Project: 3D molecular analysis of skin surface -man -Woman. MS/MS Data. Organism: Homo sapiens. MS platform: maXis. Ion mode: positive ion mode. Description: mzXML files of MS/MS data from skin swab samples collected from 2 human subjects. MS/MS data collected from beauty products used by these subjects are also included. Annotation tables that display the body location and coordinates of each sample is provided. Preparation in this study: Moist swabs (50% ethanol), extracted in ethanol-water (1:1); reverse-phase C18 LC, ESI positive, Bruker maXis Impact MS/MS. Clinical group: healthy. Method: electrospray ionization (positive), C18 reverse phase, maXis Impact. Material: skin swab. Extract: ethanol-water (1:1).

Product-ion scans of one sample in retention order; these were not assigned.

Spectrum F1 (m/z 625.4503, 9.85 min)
peaks = [(135.0046, 100), (138.9665, 40), (158.9674, 59), (226.9478, 44), (270.9786, 42), (271.9793, 42), (284.9870, 40), (289.1309, 51), (315.0039, 38), (317.8928, 43), (342.9320, 47), (352.9103, 44), (357.8960, 47), (362.9284, 63), (375.1974, 47), (391.1247, 51), (404.1288, 34), (419.3604, 59), (419.6620, 36), (420.8737, 42), (420.9064, 38), (421.9196, 45), (422.8766, 49), (436.2651, 40), (472.9446, 47), (490.0668, 35), (491.1468, 40), (515.5050, 65), (515.9019, 34), (556.4713, 40), (582.9419, 47), (603.9282, 64), (612.4188, 51), (612.7981, 47), (623.3812, 42), (623.4946, 51)]

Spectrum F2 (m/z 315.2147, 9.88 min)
peaks = [(144.1349, 54), (159.9774, 71), (161.9113, 54), (170.0978, 56), (171.1089, 65), (245.0713, 62), (247.1381, 92), (292.0789, 73), (293.3081, 83), (296.8874, 85), (297.2990, 67), (313.1205, 54), (313.1663, 81), (313.2183, 100)]

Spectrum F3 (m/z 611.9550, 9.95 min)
peaks = [(135.0033, 36), (135.0623, 20), (149.0476, 24), (158.9610, 22), (200.9478, 26), (226.9490, 32), (239.0860, 21), (255.1961, 27), (265.9639, 21), (266.9982, 44), (269.8957, 25), (270.9647, 21), (271.1329, 24), (284.2615, 20), (311.3058, 21), (335.3235, 23), (356.0870, 22), (407.9501, 24), (418.0365, 24), (430.9128, 23), (473.9098, 20), (474.8200, 26), (474.9390, 100), (475.9417, 43), (476.9473, 29), (545.3443, 22), (547.8940, 20), (556.2031, 23), (581.4095, 24), (582.4445, 27), (597.4162, 23), (598.4284, 23), (609.4058, 35), (609.8894, 22), (610.1826, 21), (610.3318, 23)]

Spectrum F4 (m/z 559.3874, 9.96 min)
peaks = [(135.0092, 57), (160.1335, 84), (197.9716, 64), (216.9276, 77), (218.9136, 52), (231.0315, 77), (232.9016, 69), (241.9999, 67), (242.9326, 54), (255.2726, 56), (270.9702, 54), (294.9396, 61), (298.0202, 64), (309.9908, 61), (313.3108, 69), (335.3384, 79), (361.2130, 59), (362.9284, 62), (420.8798, 56), (424.7654, 52), (430.9244, 82), (477.4346, 93), (491.9409, 59), (512.9011, 72), (516.3051, 57), (556.3069, 70), (556.3726, 100), (556.8750, 85), (557.2743, 51), (557.4349, 64)]

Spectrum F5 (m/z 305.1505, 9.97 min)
peaks = [(85.8957, 60), (129.9950, 82), (157.8601, 100), (166.8638, 50), (174.1499, 55), (206.9732, 63), (231.0889, 87), (235.2644, 62), (251.2630, 78), (287.1277, 73), (291.7560, 43), (293.7753, 47), (303.1067, 82), (303.1440, 57), (303.2151, 100)]

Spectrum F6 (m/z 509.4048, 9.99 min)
peaks = [(195.1981, 18), (200.1026, 15), (226.9569, 14), (262.0225, 16), (262.9059, 11), (265.7759, 15), (270.7860, 11), (270.9792, 18), (279.8001, 15), (298.0305, 10), (304.9692, 14), (308.8880, 12), (309.2099, 19), (309.9768, 11), (352.9622, 15), (376.0568, 16), (393.9953, 10), (399.1672, 15), (406.9502, 14), (425.1387, 19), (443.1214, 21), (444.9456, 21), (447.2617, 14), (455.6701, 2), (461.2201, 15), (469.3161, 13), (486.0966, 17), (493.6949, 5), (502.1635, 14), (507.2006, 16), (507.2424, 9), (507.3339, 33), (507.4576, 10), (507.8073, 22), (509.4120, 100)]

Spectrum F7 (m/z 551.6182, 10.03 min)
peaks = [(91.1223, 35), (133.0875, 61), (162.9003, 39), (202.7772, 43), (223.1324, 52), (259.1086, 43), (262.8605, 38), (277.9520, 33), (282.2820, 52), (283.1553, 38), (296.3286, 62), (298.1367, 40), (298.3467, 100), (299.3475, 37), (304.8681, 42), (313.1802, 55), (350.2266, 44), (363.2428, 32), (365.1836, 42), (365.2597, 44), (377.2576, 35), (392.2744, 37), (422.8476, 49), (437.4793, 31), (447.2780, 73), (484.8201, 32), (485.3505, 38), (512.4185, 52), (520.7139, 32), (529.2911, 38), (549.3484, 35), (549.4078, 63), (549.4440, 39), (549.5993, 58), (550.0436, 48)]

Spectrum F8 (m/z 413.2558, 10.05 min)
peaks = [(92.0593, 34), (113.0641, 55), (115.0705, 44), (127.0798, 42), (129.0501, 41), (130.0470, 47), (131.0862, 35), (141.0941, 44), (144.9791, 38), (155.1437, 41), (159.1000, 39), (175.1096, 34), (183.8647, 38), (189.1644, 44), (260.0833, 44), (276.1333, 50), (292.7661, 43), (295.1853, 42), (301.1446, 72), (301.1756, 46), (302.9806, 38), (341.2421, 41), (347.3386, 35), (371.1736, 39), (373.8174, 47), (378.4102, 100), (388.3073, 44), (393.2090, 50), (396.3407, 35), (409.2694, 41), (410.1919, 39), (410.8047, 42), (411.1315, 36), (411.2707, 53), (411.3422, 63), (411.4585, 36)]

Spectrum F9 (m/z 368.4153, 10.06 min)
peaks = [(100.0463, 49), (106.0700, 64), (129.0639, 49), (129.9925, 42), (131.0042, 40), (135.1178, 38), (143.0854, 36), (144.0965, 50), (161.1321, 40), (191.1870, 46), (240.8832, 42), (245.0960, 44), (265.0201, 45), (267.2603, 18), (268.0059, 43), (269.7811, 52), (273.9945, 43), (287.2757, 56), (295.1545, 36), (301.2070, 71), (321.7003, 40), (324.3162, 100), (329.2365, 39), (339.7805, 58), (355.0699, 38), (360.9894, 51), (363.3034, 35), (365.2975, 26), (366.1272, 44), (366.4129, 61)]

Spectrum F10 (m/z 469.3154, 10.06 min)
peaks = [(98.8694, 61), (140.1418, 97), (177.8511, 35), (184.8969, 77), (191.0225, 30), (202.8112, 27), (212.0629, 59), (256.3003, 42), (347.1940, 35), (378.0890, 62), (401.2887, 55), (414.7591, 56), (426.1687, 56), (427.2993, 55), (433.4094, 53), (466.2511, 59), (466.5553, 53), (467.0891, 39), (467.3257, 100), (467.5537, 38)]

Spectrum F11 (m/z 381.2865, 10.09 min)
peaks = [(158.9594, 100), (243.9352, 63), (273.0235, 63), (301.1755, 59), (363.7852, 74), (379.2003, 59)]
